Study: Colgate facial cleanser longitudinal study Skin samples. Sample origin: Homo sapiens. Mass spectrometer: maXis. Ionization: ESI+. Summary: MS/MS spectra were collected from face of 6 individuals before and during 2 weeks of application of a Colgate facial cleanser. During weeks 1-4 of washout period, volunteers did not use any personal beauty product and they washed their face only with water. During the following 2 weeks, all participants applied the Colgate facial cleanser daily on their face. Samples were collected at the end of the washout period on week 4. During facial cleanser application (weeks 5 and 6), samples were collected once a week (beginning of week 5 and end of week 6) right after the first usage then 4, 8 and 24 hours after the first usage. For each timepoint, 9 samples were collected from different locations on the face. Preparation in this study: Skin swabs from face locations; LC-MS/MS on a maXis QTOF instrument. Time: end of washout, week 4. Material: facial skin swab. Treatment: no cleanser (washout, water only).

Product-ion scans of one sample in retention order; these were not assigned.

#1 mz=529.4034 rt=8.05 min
89.0603; 10 / 177.1064; 12 / 209.0803; 8 / 211.1759; 9
243.0115; 12 / 281.1232; 9 / 299.2484; 8 / 309.1913; 10
313.1516; 11 / 347.2794; 8 / 363.1895; 10 / 379.3344; 10
383.2080; 11 / 385.1722; 10 / 391.3359; 12 / 457.2169; 10
472.2097; 9 / 526.4218; 9 / 527.2590; 18 / 527.3996; 10
527.4290; 9 / 529.3997; 100

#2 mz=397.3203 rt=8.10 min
125.0590; 5 / 127.1103; 4 / 143.0988; 5 / 155.0139; 4
156.0699; 8 / 169.0879; 7 / 186.0930; 7 / 209.1552; 5
209.1839; 5 / 219.2133; 5 / 237.2072; 5 / 284.2838; 4
299.1508; 8 / 321.2437; 6 / 333.3131; 5 / 337.2615; 6
339.1375; 4 / 361.2910; 6 / 372.2035; 4 / 379.3079; 13
380.3232; 7 / 397.3221; 100

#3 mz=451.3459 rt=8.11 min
95.0804; 52 / 107.0893; 79 / 109.0999; 53 / 123.1143; 72
141.1288; 76 / 189.1559; 100 / 191.0926; 55 / 203.1789; 56
204.1901; 86 / 215.1626; 51 / 221.0416; 57 / 230.2036; 54
232.1048; 52 / 239.1276; 50 / 253.0976; 42 / 261.1803; 53
327.2161; 60 / 361.1724; 43 / 393.2097; 47 / 413.2298; 41
449.2407; 72 / 449.3186; 50

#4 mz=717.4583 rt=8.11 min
217.0950; 51 / 242.1694; 54 / 245.1724; 55 / 277.1325; 50
321.1821; 50 / 346.1680; 64 / 349.2525; 46 / 363.2958; 57
365.1343; 55 / 367.2053; 56 / 376.1928; 47 / 394.3557; 50
419.3434; 50 / 431.3535; 54 / 447.2486; 55 / 457.1903; 55
660.4749; 97 / 661.4802; 66 / 663.4291; 49 / 703.4828; 50
714.4841; 70 / 715.4857; 100

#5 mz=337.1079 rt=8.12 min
93.0657; 32 / 107.0884; 33 / 110.1119; 35 / 111.1249; 25
122.1076; 33 / 131.0826; 23 / 151.1433; 28 / 165.1194; 36
183.1280; 29 / 187.1431; 71 / 215.1712; 25 / 223.1558; 38
231.2066; 28 / 233.2469; 38 / 236.0924; 27 / 237.2018; 36
255.2231; 29 / 299.2704; 36 / 317.3041; 23 / 335.1742; 35
335.2342; 34 / 335.2788; 100

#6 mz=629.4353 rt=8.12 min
98.1010; 2 / 157.1332; 2 / 207.1408; 3 / 209.0737; 2
229.1493; 3 / 249.1685; 3 / 284.2939; 2 / 291.1712; 2
337.2637; 2 / 341.2789; 2 / 345.1785; 2 / 363.1137; 4
363.1425; 16 / 372.2017; 3 / 405.3744; 2 / 571.3623; 5
571.4112; 5 / 572.3912; 2 / 595.3358; 2 / 626.4235; 2
627.3680; 3 / 629.4371; 100

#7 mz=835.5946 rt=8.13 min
95.0846; 3 / 150.0708; 3 / 152.0748; 3 / 153.1002; 3
161.1292; 3 / 189.0884; 3 / 199.9738; 3 / 239.2374; 6
321.0920; 3 / 337.9443; 3 / 354.1585; 4 / 355.2734; 3
419.3261; 3 / 461.3141; 3 / 487.2333; 3 / 575.3835; 3
575.5020; 11 / 576.5148; 5 / 577.5065; 4 / 675.9814; 3
831.6354; 3 / 835.5829; 100

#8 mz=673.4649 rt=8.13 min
145.0218; 43 / 183.1624; 43 / 191.0823; 52 / 251.1019; 58
257.2478; 40 / 275.0144; 50 / 282.1389; 51 / 283.1487; 43
289.0269; 46 / 299.0719; 64 / 307.1784; 55 / 375.2801; 57
387.2879; 41 / 407.0980; 69 / 407.1918; 100 / 416.1897; 55
425.1429; 47 / 469.2985; 50 / 569.4666; 40 / 615.3832; 67
615.4362; 63 / 671.5081; 60

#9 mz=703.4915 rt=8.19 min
131.0712; 1 / 171.1038; 1 / 177.1111; 1 / 184.0732; 1
227.1603; 1 / 255.2304; 1 / 260.1702; 1 / 272.1034; 1
309.2727; 1 / 313.2950; 1 / 329.1533; 1 / 337.0606; 1
349.1813; 1 / 391.1825; 1 / 419.2128; 1 / 421.2448; 1
468.4029; 1 / 549.4111; 1 / 688.5085; 1 / 700.5551; 1
701.4835; 1 / 703.4897; 100

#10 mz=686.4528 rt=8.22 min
89.0529; 16 / 117.0909; 63 / 125.1305; 17 / 133.0864; 16
175.1322; 36 / 176.1312; 25 / 186.1285; 28 / 219.1219; 15
233.1662; 19 / 265.0656; 16 / 280.2593; 17 / 331.1630; 16
341.1653; 15 / 359.2442; 15 / 368.2564; 21 / 383.2694; 16
405.2403; 20 / 484.3637; 18 / 683.4266; 22 / 683.4818; 16
684.4800; 22 / 686.4508; 100

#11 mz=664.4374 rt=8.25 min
95.0841; 44 / 179.1061; 59 / 188.1062; 42 / 189.1059; 40
211.0856; 40 / 248.1346; 51 / 265.1394; 40 / 279.1927; 44
309.1750; 46 / 337.3079; 60 / 352.2045; 50 / 369.1882; 49
370.2001; 42 / 373.2472; 48 / 383.1324; 46 / 390.2325; 42
422.2635; 46 / 590.3864; 45 / 661.4667; 77 / 662.4601; 100
662.5084; 74 / 664.4360; 93

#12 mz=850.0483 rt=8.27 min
188.0926; 7 / 201.0859; 7 / 209.1218; 8 / 218.9178; 9
227.9226; 7 / 269.1333; 8 / 303.1649; 8 / 320.9219; 9
391.1260; 9 / 452.9029; 7 / 501.0073; 8 / 503.3810; 7
565.9667; 9 / 583.9791; 7 / 601.4526; 8 / 693.4984; 10
737.4916; 9 / 790.0162; 8 / 808.0009; 100 / 809.0015; 20
847.6210; 13 / 850.0573; 24

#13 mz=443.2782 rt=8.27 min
95.0883; 7 / 102.0633; 9 / 109.1037; 13 / 111.0437; 7
123.1193; 7 / 124.1147; 7 / 125.0542; 8 / 127.0803; 11
129.0546; 9 / 187.1551; 6 / 225.0426; 8 / 269.2337; 7
296.1210; 7 / 327.1428; 8 / 347.2515; 7 / 405.3358; 7
428.3237; 9 / 429.0903; 8 / 441.1908; 7 / 441.2678; 7
441.3000; 8 / 443.2761; 100

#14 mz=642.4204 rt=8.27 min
89.0623; 40 / 95.0840; 54 / 168.1090; 30 / 169.0858; 39
179.1035; 32 / 198.1131; 47 / 199.1397; 36 / 209.1130; 30
213.1076; 42 / 271.1005; 30 / 287.2831; 31 / 295.1953; 51
323.1823; 32 / 335.1799; 48 / 373.2414; 37 / 377.2071; 53
451.3326; 39 / 597.4207; 41 / 622.4114; 35 / 640.4550; 69
640.5325; 31 / 642.4230; 100

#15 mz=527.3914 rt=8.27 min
135.0828; 7 / 137.0907; 7 / 157.1213; 13 / 161.0952; 10
167.0679; 8 / 209.0737; 6 / 211.0813; 7 / 243.1098; 5
257.2076; 8 / 259.1377; 7 / 284.1096; 8 / 285.2801; 7
299.2641; 7 / 336.1800; 7 / 351.1727; 6 / 373.2016; 9
374.1606; 7 / 470.3706; 6 / 482.2442; 6 / 525.2443; 9
525.3746; 8 / 527.3948; 100

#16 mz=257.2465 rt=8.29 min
85.0978; 13 / 127.9351; 5 / 139.1105; 18 / 167.1402; 20
187.1654; 5 / 195.1364; 5 / 229.2150; 27 / 234.9085; 13
241.1025; 10 / 253.9845; 3 / 257.2438; 100

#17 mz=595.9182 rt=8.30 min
89.0577; 47 / 123.0822; 42 / 133.0870; 77 / 151.0750; 42
165.0886; 52 / 179.1306; 62 / 205.1902; 43 / 223.0968; 45
224.0948; 47 / 227.1372; 42 / 234.1087; 51 / 273.1855; 58
280.2600; 56 / 281.1491; 48 / 294.2758; 55 / 310.3237; 100
328.3158; 45 / 337.1024; 54 / 354.1071; 43 / 358.7877; 73
371.2391; 58 / 422.2443; 53

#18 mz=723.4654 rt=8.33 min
213.1081; 1 / 255.2251; 2 / 269.2545; 1 / 275.2025; 1
287.1861; 1 / 397.3817; 1 / 423.2686; 1 / 455.2347; 1
469.2494; 2 / 523.2893; 1 / 637.3894; 1 / 720.4035; 1
721.3235; 1 / 721.4084; 2 / 721.4803; 1 / 721.5621; 1
723.4640; 100

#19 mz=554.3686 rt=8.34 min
133.0875; 13 / 163.1088; 8 / 167.1093; 8 / 211.2532; 9
222.1351; 8 / 225.1555; 10 / 236.2395; 9 / 247.1449; 8
283.1740; 11 / 289.1760; 10 / 298.3130; 11 / 301.1517; 11
377.2203; 12 / 385.3770; 10 / 421.2447; 9 / 520.4640; 9
551.3477; 11 / 551.3890; 21 / 551.6487; 10 / 552.3200; 10
552.3974; 9 / 554.3677; 100

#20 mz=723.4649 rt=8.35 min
111.0113; 2 / 118.0971; 2 / 131.0837; 2 / 155.1069; 3
163.1141; 3 / 239.0901; 2 / 265.1011; 3 / 287.1951; 4
291.2193; 3 / 301.2806; 2 / 361.1194; 2 / 367.1820; 2
406.1890; 3 / 411.2655; 3 / 671.5339; 2 / 719.3878; 4
720.3980; 10 / 720.5084; 3 / 721.4070; 3 / 721.4515; 4
721.4887; 3 / 723.4629; 100

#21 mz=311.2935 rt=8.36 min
116.1054; 55 / 116.9682; 57 / 135.1140; 82 / 168.1483; 49
171.1312; 32 / 193.0856; 100 / 193.1178; 52 / 195.0988; 92
199.2027; 88 / 211.0957; 80 / 241.2110; 78 / 251.1597; 75
265.2495; 57 / 270.2813; 71 / 275.2670; 94 / 295.1901; 60
295.2208; 58 / 309.1214; 83 / 309.2017; 78

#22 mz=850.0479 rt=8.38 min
123.1117; 6 / 195.0704; 6 / 197.0841; 6 / 247.1739; 5
248.9110; 5 / 285.1863; 5 / 309.1636; 5 / 319.9326; 7
438.1860; 5 / 441.9922; 5 / 463.2453; 5 / 471.9783; 6
493.3969; 6 / 519.3676; 6 / 563.9769; 9 / 635.9769; 5
675.9753; 8 / 807.9976; 100 / 809.0035; 17 / 846.5667; 8
847.5649; 7 / 850.0480; 24

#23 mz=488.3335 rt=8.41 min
109.0610; 16 / 109.0969; 23 / 169.1947; 19 / 175.1121; 19
177.0936; 25 / 233.1180; 100 / 240.2320; 18 / 250.1874; 17
281.2502; 13 / 296.2218; 17 / 297.1315; 18 / 313.1628; 14
313.2723; 23 / 313.9481; 17 / 317.1560; 17 / 325.1518; 14
431.1628; 22 / 437.2433; 19 / 485.2676; 18 / 485.3922; 21
486.2715; 18 / 488.3304; 36

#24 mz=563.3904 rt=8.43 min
111.0794; 5 / 127.1160; 6 / 149.0919; 7 / 152.1151; 6
157.0848; 5 / 237.1077; 5 / 237.2189; 5 / 277.1387; 6
283.2592; 26 / 284.2610; 6 / 287.2029; 7 / 307.1869; 15
311.2671; 9 / 311.2960; 6 / 385.1887; 5 / 501.4041; 5
502.3864; 5 / 560.5189; 10 / 561.1805; 7 / 561.3932; 8
561.5151; 10 / 563.3922; 100

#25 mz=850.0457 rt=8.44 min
135.0791; 6 / 182.1281; 6 / 225.1491; 6 / 247.9363; 10
273.1172; 6 / 319.9339; 6 / 335.9194; 7 / 347.2184; 7
387.2024; 6 / 388.9757; 6 / 401.2031; 9 / 404.1948; 6
408.3791; 6 / 449.2313; 6 / 460.9837; 8 / 580.4868; 6
675.9801; 23 / 808.0023; 100 / 809.0003; 10 / 810.0259; 6
847.5677; 6 / 850.0549; 27

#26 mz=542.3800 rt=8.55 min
81.0301; 15 / 115.1107; 42 / 116.1120; 12 / 117.0902; 41
129.0883; 18 / 173.1480; 100 / 174.1549; 25 / 193.1246; 13
197.1368; 15 / 231.1783; 15 / 233.1626; 24 / 243.1673; 15
249.2045; 18 / 251.1545; 12 / 272.1507; 13 / 272.2003; 17
281.2437; 13 / 359.0644; 12 / 371.2296; 13 / 466.3382; 13
503.3528; 12 / 540.4690; 12

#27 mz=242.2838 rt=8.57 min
109.0962; 21 / 159.9693; 13 / 163.1083; 21 / 173.1533; 14
177.1309; 13 / 242.2802; 100

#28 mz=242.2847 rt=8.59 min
163.1157; 38 / 166.1225; 97 / 186.1166; 100 / 200.1176; 70
202.1099; 65

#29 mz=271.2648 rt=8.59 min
103.0525; 47 / 137.1018; 56 / 190.8959; 40 / 197.0598; 38
214.1628; 34 / 235.1980; 20 / 243.2171; 100 / 247.9521; 42
255.1590; 27 / 265.0241; 23

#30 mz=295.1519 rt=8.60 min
95.0844; 46 / 123.0745; 7 / 125.0960; 44 / 188.8332; 12
213.1629; 38 / 219.2046; 32 / 221.1111; 15 / 233.1232; 13
234.1099; 28 / 235.1250; 45 / 237.1098; 100 / 241.2123; 29
249.0714; 37 / 255.2245; 35 / 256.2657; 36 / 277.2134; 30
290.3423; 15 / 293.1522; 10
